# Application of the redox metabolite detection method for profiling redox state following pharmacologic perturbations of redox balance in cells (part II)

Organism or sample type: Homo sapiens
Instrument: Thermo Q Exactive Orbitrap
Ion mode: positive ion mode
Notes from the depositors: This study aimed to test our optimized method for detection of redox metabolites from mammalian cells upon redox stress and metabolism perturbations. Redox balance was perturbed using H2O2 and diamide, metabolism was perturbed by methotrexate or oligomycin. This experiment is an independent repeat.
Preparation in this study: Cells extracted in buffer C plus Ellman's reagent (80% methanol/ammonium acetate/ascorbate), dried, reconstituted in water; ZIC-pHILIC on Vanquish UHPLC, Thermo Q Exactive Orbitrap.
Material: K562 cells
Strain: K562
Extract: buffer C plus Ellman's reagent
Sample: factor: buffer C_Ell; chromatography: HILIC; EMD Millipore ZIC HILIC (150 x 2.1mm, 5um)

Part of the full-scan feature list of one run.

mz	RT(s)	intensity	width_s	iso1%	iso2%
347.166	624	1.2e5	11	-	-
183.078	624	1.1e5	239	-	-
349.135	624	1.0e5	11	-	-
250.050	624	9.0e4	9	-	-
637.110	624	8.7e4	15	-	-
189.134	624	8.3e4	15	-	-
358.233	624	8.0e4	13	-	-
215.223	624	6.6e4	9	-	-
146.043	624	6.3e4	11	-	-
257.152	624	6.1e4	13	-	-
372.065	624	5.8e4	22	-	-
549.033	624	5.2e4	11	-	-
129.138	626	9.7e5	13	-	-
235.092	626	4.9e5	13	-	-
232.140	626	4.7e5	13	-	-
234.076	626	4.1e5	15	-	-
349.053	626	2.7e5	13	-	-
231.026	626	2.3e5	17	-	-
263.012	626	1.5e5	9	-	-
730.235	626	1.5e5	11	-	-
265.096	626	1.3e5	20	-	-
72.081	626	1.2e5	24	-	-
297.083	626	1.1e5	13	-	-
137.046	626	1.1e5	13	-	-
174.998	626	1.0e5	11	-	-
464.043	626	9.3e4	11	-	-
139.098	626	9.1e4	30	-	-
431.383	626	9.1e4	24	-	-
236.997	626	8.9e4	9	-	-
436.073	626	8.6e4	11	-	-
157.074	626	8.5e4	15	-	-
318.129	626	8.1e4	13	-	-
304.247	626	7.9e4	37	-	-
147.162	626	7.7e4	9	-	-
353.061	626	6.9e4	9	-	-
152.128	626	5.8e4	15	-	-
120.055	626	5.7e4	11	-	-
187.071	628	3.2e5	11	-	-
233.026	628	1.5e5	20	-	-
255.008	628	1.5e5	13	-	-
318.201	628	1.3e5	9	-	-
175.119	628	1.3e5	20	-	-
274.989	628	1.3e5	13	-	-
318.176	628	1.2e5	11	-	-
261.119	628	8.5e4	13	-	-
513.976	628	8.2e4	11	-	-
89.107	628	7.4e4	9	-	-
220.133	628	6.0e4	17	-	-
265.179	628	4.9e4	13	-	-
276.154	631	2.5e5	11	-	-
142.026	631	2.4e5	15	-	-
268.102	631	2.4e5	17	-	-
241.048	631	1.9e5	13	-	-
231.011	631	1.8e5	13	-	-
164.008	631	1.1e5	13	-	-
448.362	631	7.5e4	28	-	-
291.639	631	7.2e4	13	-	-
186.062	631	6.1e4	11	-	-
238.180	631	5.3e4	11	-	-
262.103	633	4.7e5	35	-	-
492.007	633	2.2e5	17	-	-
158.154	633	1.7e5	526	-	-
287.052	633	1.1e5	9	-	-
304.031	633	9.3e4	13	-	-
298.079	633	8.7e4	17	-	-
237.107	633	8.5e4	26	-	-
253.102	633	7.6e4	13	-	-
131.162	633	6.6e4	24	-	-
206.066	633	6.3e4	11	-	-
400.243	633	5.7e4	22	-	-
100.039	633	5.2e4	13	-	-
775.652	633	5.0e4	9	-	-
253.008	635	5.8e5	17	-	-
338.075	635	4.5e5	11	-	-
261.107	635	2.7e5	15	-	-
97.028	635	2.7e5	28	-	-
276.083	635	2.5e5	9	-	-
213.015	635	2.3e5	13	-	-
262.906	635	2.0e5	22	-	-
168.065	635	1.5e5	17	-	-
951.152	635	9.9e4	11	-	-
293.097	635	8.9e4	30	-	-
248.052	635	7.4e4	15	-	-
305.097	635	6.2e4	9	-	-
138.055	637	5.5e5	17	-	-
142.948	637	5.4e5	22	-	-
221.076	637	5.1e5	19	-	-
203.006	637	2.0e5	17	-	-
243.097	637	1.9e5	15	-	-
358.875	637	1.4e5	19	-	-
350.071	637	9.3e4	19	-	-
212.105	637	7.2e4	24	-	-
227.175	637	6.5e4	11	-	-
112.050	637	5.8e4	13	-	-
214.047	637	4.9e4	11	-	-
438.841	639	1.0e6	17	-	-
336.893	639	3.7e5	19	-	-
218.124	639	3.5e5	13	-	-
460.823	639	3.5e5	17	-	-
212.032	639	2.6e5	13	-	-
256.927	639	2.2e5	19	-	-
240.924	639	2.1e5	19	-	-
433.886	639	1.9e5	11	-	-
288.083	639	1.5e5	9	-	-
658.740	639	1.4e5	11	-	-
528.838	639	1.1e5	17	-	-
120.966	639	1.1e5	15	-	-
218.984	639	1.0e5	45	-	-
332.884	639	1.0e5	17	-	-
151.096	639	1.0e5	220	-	-
357.933	639	1.0e5	17	-	-
177.957	639	8.9e4	11	-	-
373.910	639	8.8e4	11	-	-
205.085	639	7.9e4	30	-	-
204.050	639	7.1e4	11	-	-
150.026	639	6.9e4	26	-	-
680.721	639	6.4e4	9	-	-
136.931	639	6.0e4	9	-	-
414.883	641	6.1e5	19	15	-
475.094	641	3.8e5	19	29	-
184.082	641	3.8e5	15	-	-
638.926	641	3.2e5	11	-	-
176.961	641	2.7e5	17	-	-
306.094	641	2.3e5	24	-	-
209.059	641	2.2e5	15	-	-
452.843	641	1.6e5	19	-	-
660.908	641	1.5e5	13	-	-
339.344	641	1.4e5	228	-	-
290.123	641	1.3e5	111	-	-
260.052	641	1.1e5	19	-	-
207.005	641	1.1e5	15	-	-
365.014	641	1.0e5	9	-	-
474.947	641	8.2e4	9	-	-
163.075	641	7.3e4	35	-	-
251.185	641	7.2e4	24	-	-
198.127	641	6.9e4	85	-	-
156.029	641	6.9e4	11	-	-
261.030	641	6.7e4	9	-	-
187.079	641	6.7e4	13	-	-
172.169	641	6.7e4	22	-	-
142.050	641	5.7e4	9	-	-
109.028	644	4.3e5	15	-	-
357.055	644	3.9e5	13	-	-
196.961	644	3.0e5	15	-	-
134.027	644	2.2e5	15	-	-
174.039	644	2.1e5	50	-	-
271.041	644	2.1e5	11	-	-
500.023	644	2.0e5	15	-	-
278.994	644	1.9e5	15	-	-
267.038	644	1.6e5	9	-	-
667.121	644	1.5e5	13	-	-
376.970	644	1.3e5	13	-	-
88.021	644	1.0e5	13	-	-
482.806	644	9.4e4	13	-	-
219.097	644	9.1e4	9	-	-
700.916	644	8.6e4	11	-	-
217.081	644	7.1e4	9	-	-
148.080	644	5.6e4	11	-	-
415.210	644	4.9e4	15	-	-
184.049	646	7.0e5	13	-	-
170.057	646	3.1e5	35	-	-
482.996	646	1.7e5	19	-	-
233.113	646	1.6e5	13	-	-
223.063	646	1.3e5	15	-	-
212.104	646	1.0e5	13	-	-
377.009	646	1.0e5	11	-	-
240.026	646	9.7e4	11	-	-
260.196	646	9.5e4	15	-	-
224.072	646	9.4e4	13	-	-
504.964	646	9.1e4	13	-	-
305.000	646	7.7e4	17	-	-
337.115	646	6.7e4	11	-	-
248.087	648	1.0e6	17	11	-
430.861	648	5.6e5	22	-	-
171.005	648	4.5e5	11	-	-
389.131	648	3.3e5	13	-	-
436.865	648	3.3e5	19	-	-
127.039	648	2.5e5	13	-	-
192.987	648	2.5e5	11	-	-
81.033	648	1.7e5	9	-	-
163.060	648	1.7e5	11	-	-
244.066	648	1.6e5	13	-	-
854.119	648	1.6e5	13	-	-
208.044	648	1.4e5	30	-	-
190.034	648	1.3e5	22	-	-
951.041	648	1.3e5	30	-	-
398.993	648	1.2e5	11	-	-
231.061	648	1.1e5	15	-	-
414.059	648	1.0e5	13	-	-
140.010	648	9.8e4	13	-	-
391.283	648	9.6e4	172	-	-
414.005	648	9.4e4	161	-	-
400.900	648	9.0e4	15	-	-
244.092	648	8.7e4	11	-	-
265.179	648	5.6e4	9	-	-
193.133	648	5.1e4	24	-	-
360.139	650	9.8e5	13	15	-
447.067	650	9.0e5	11	10	-
104.070	650	7.7e5	19	-	-
261.036	650	7.5e5	13	-	-
324.058	650	5.0e5	13	-	-
277.055	650	3.6e5	11	-	-
231.011	650	3.1e5	13	-	-
299.036	650	2.9e5	9	-	-
133.061	650	2.8e5	15	-	-
225.015	650	2.8e5	11	-	-
192.050	650	2.8e5	50	-	-
247.047	650	2.6e5	13	-	-
210.060	650	2.4e5	26	-	-
145.049	650	2.1e5	19	-	-
746.096	650	1.5e5	9	-	-
233.026	650	1.5e5	9	-	-
402.977	650	1.5e5	13	-	-
260.043	650	1.4e5	15	-	-
295.149	650	1.2e5	13	-	-
337.030	650	1.2e5	13	-	-
346.040	650	1.2e5	11	-	-
512.948	650	1.2e5	9	-	-
414.970	650	1.1e5	11	-	-
106.050	650	1.1e5	22	-	-
213.094	650	1.1e5	43	-	-
100.076	650	1.1e5	35	-	-
368.063	650	1.0e5	22	-	-
294.081	650	1.0e5	11	-	-
150.055	650	9.3e4	15	-	-
308.090	650	8.1e4	12	-	-
496.970	650	7.9e4	9	-	-
128.070	650	6.3e4	30	-	-
397.164	652	1.0e6	30	20	-
230.042	652	6.0e5	13	-	-
313.029	652	5.9e5	11	-	-
120.065	652	5.3e5	19	-	-
132.065	652	3.6e5	58	-	-
219.005	652	2.7e5	11	-	-
322.112	652	2.6e5	15	-	-
226.128	652	1.8e5	15	-	-
237.015	652	1.8e5	11	-	-
276.154	652	1.4e5	13	-	-
318.081	652	1.3e5	13	-	-
304.161	652	1.2e5	11	-	-
125.071	652	1.1e5	508	-	-
187.071	652	9.9e4	15	-	-
215.094	652	9.1e4	11	-	-
205.154	652	9.0e4	11	-	-
419.105	652	8.9e4	9	-	-
154.086	652	8.4e4	11	-	-
260.087	652	8.0e4	13	-	-
74.060	652	7.7e4	69	-	-
158.081	652	6.9e4	22	-	-
309.045	654	1.0e6	17	-	-
725.924	654	7.7e5	26	26	16
205.081	654	7.3e5	15	-	-
184.082	654	4.4e5	17	-	-
194.117	654	2.0e5	241	-	-
741.902	654	2.0e5	26	-	-
346.124	654	1.7e5	22	-	-
747.907	654	1.5e5	48	-	-
595.102	654	1.2e5	11	-	-
160.042	654	9.0e4	32	-	-
211.169	654	5.8e4	11	-	-
113.107	654	5.5e4	9	-	-
710.034	656	3.9e5	13	39	26
336.104	656	1.3e5	17	-	-
627.947	659	1.0e6	19	26	-
573.119	659	4.9e5	13	17	-
269.052	659	3.3e5	15	-	-
816.030	659	3.3e5	15	37	23
153.066	659	1.2e5	17	-	-
203.006	659	8.5e4	13	-	-
832.003	659	7.7e4	11	-	-
474.182	659	7.0e4	13	-	-
117.066	659	5.7e4	9	-	-
794.057	661	9.5e5	15	23	-
359.084	661	3.4e5	13	-	-
251.042	661	1.9e5	15	-	-
97.991	661	1.6e5	57	-	-
287.046	661	1.3e5	9	-	-
551.950	661	1.2e5	30	-	-
171.076	661	9.1e4	17	-	-
567.969	661	7.5e4	19	-	-
177.957	661	7.3e4	19	-	-
137.059	661	6.2e4	13	-	-
188.175	663	7.0e5	72	-	-
338.341	663	5.5e5	326	-	-
546.998	663	4.3e5	15	22	-
545.949	663	3.4e5	17	-	-
344.084	663	2.6e5	17	-	-
853.116	663	2.5e5	15	-	-
508.041	663	2.5e5	15	-	-
629.945	663	1.8e5	19	-	-
643.924	663	1.8e5	22	-	-
586.975	663	1.6e5	13	-	-
286.079	663	1.5e5	22	-	-
237.196	663	1.2e5	231	-	-
419.035	663	1.1e5	11	-	-
553.060	663	1.1e5	19	-	-
266.087	663	9.5e4	22	-	-
166.086	663	8.5e4	61	-	-
82.014	663	7.9e4	15	-	-
399.346	663	6.9e4	22	-	-
172.169	663	5.2e4	11	-	-
176.037	665	4.6e5	13	-	-
567.061	665	4.5e5	15	22	-
912.003	665	3.9e5	13	26	20
298.113	665	3.3e5	11	-	-
97.028	665	2.6e5	17	-	-
274.014	665	1.9e5	11	-	-
691.065	665	1.7e5	11	-	-
313.175	665	1.2e5	228	-	-
356.084	665	1.2e5	11	-	-
737.992	665	1.1e5	13	-	-
933.977	665	8.9e4	13	-	-
307.032	665	8.9e4	11	-	-
786.597	665	8.3e4	37	-	-
215.094	665	8.1e4	15	-	-
158.027	665	6.9e4	9	-	-
169.133	665	6.8e4	70	-	-
538.162	665	5.4e4	11	-	-
360.149	665	5.3e4	11	-	-
606.023	665	4.9e4	9	-	-
809.009	667	2.7e5	13	-	-
226.055	667	2.6e5	22	-	-
195.977	667	1.9e5	15	-	-
178.950	667	1.4e5	17	-	-
274.971	667	1.1e5	13	-	-
319.113	667	1.1e5	13	-	-
292.981	667	1.0e5	13	-	-
139.050	667	9.2e4	237	-	-
281.098	667	8.0e4	26	-	-
502.986	667	7.7e4	15	-	-
366.095	667	7.6e4	11	-	-
189.179	667	6.3e4	65	-	-
589.043	669	6.7e5	15	21	-
426.991	669	2.0e5	20	-	-
138.102	669	8.1e4	148	-	-
220.117	669	5.5e4	57	-	-
372.065	669	5.3e4	19	-	-
383.217	669	5.0e4	26	-	-
284.098	669	4.9e4	11	-	-
303.047	672	9.1e5	20	9	-
744.081	672	6.6e5	15	25	-
191.066	672	6.4e5	15	-	-
372.544	672	3.0e5	15	-	-
138.055	672	2.9e5	15	-	-
538.083	672	2.4e5	13	-	-
282.096	672	2.4e5	13	-	-
226.180	672	1.9e5	244	-	-
184.082	672	1.5e5	20	-	-
611.024	672	1.4e5	15	-	-
364.064	672	1.3e5	13	-	-
130.086	672	8.4e4	9	-	-
545.094	672	7.8e4	11	-	-
551.968	672	6.2e4	9	-	-
250.188	672	5.7e4	15	-	-
193.133	672	5.6e4	15	-	-
319.160	672	5.4e4	13	-	-
366.115	672	5.0e4	9	-	-
123.055	674	6.4e5	80	-	-
343.039	674	1.8e5	13	-	-
428.274	674	1.1e5	102	-	-
321.057	674	8.8e4	9	-	-
120.044	674	7.4e4	13	-	-
237.107	674	5.0e4	11	-	-
190.107	676	3.6e5	211	-	-
333.057	676	2.6e5	22	-	-
233.124	676	2.3e5	17	-	-
172.060	676	1.0e5	15	-	-
665.037	676	9.0e4	20	-	-
334.123	676	8.5e4	13	-	-
88.039	676	6.9e4	11	-	-
495.156	676	6.3e4	9	-	-
278.202	676	6.1e4	31	-	-
141.091	676	5.7e4	13	-	-
100.039	676	5.2e4	13	-	-
225.015	678	9.4e5	13	8	-
127.039	678	8.5e5	13	7	-
261.036	678	7.2e5	13	-	-
177.050	678	6.3e5	13	-	-
207.005	678	5.1e5	13	-	-
278.063	678	4.2e5	13	-	-
408.160	678	3.8e5	15	16	-
287.086	678	3.3e5	13	-	-
134.045	678	3.0e5	13	-	-
521.066	678	2.4e5	11	-	-
306.094	678	1.9e5	15	-	-
199.032	678	1.8e5	13	-	-
158.044	678	1.5e5	15	-	-
768.030	678	1.2e5	11	-	-
269.076	678	1.1e5	11	-	-
790.007	678	9.7e4	13	-	-
373.048	678	8.9e4	24	-	-
475.202	678	8.8e4	13	-	-
298.992	678	7.8e4	11	-	-
431.102	678	7.4e4	9	-	-
109.028	678	5.6e4	11	-	-
206.113	678	5.0e4	17	-	-
611.183	678	4.9e4	11	-	-
243.026	680	8.8e5	13	-	-
631.169	680	6.1e5	11	25	-
449.076	680	4.7e5	15	15	-
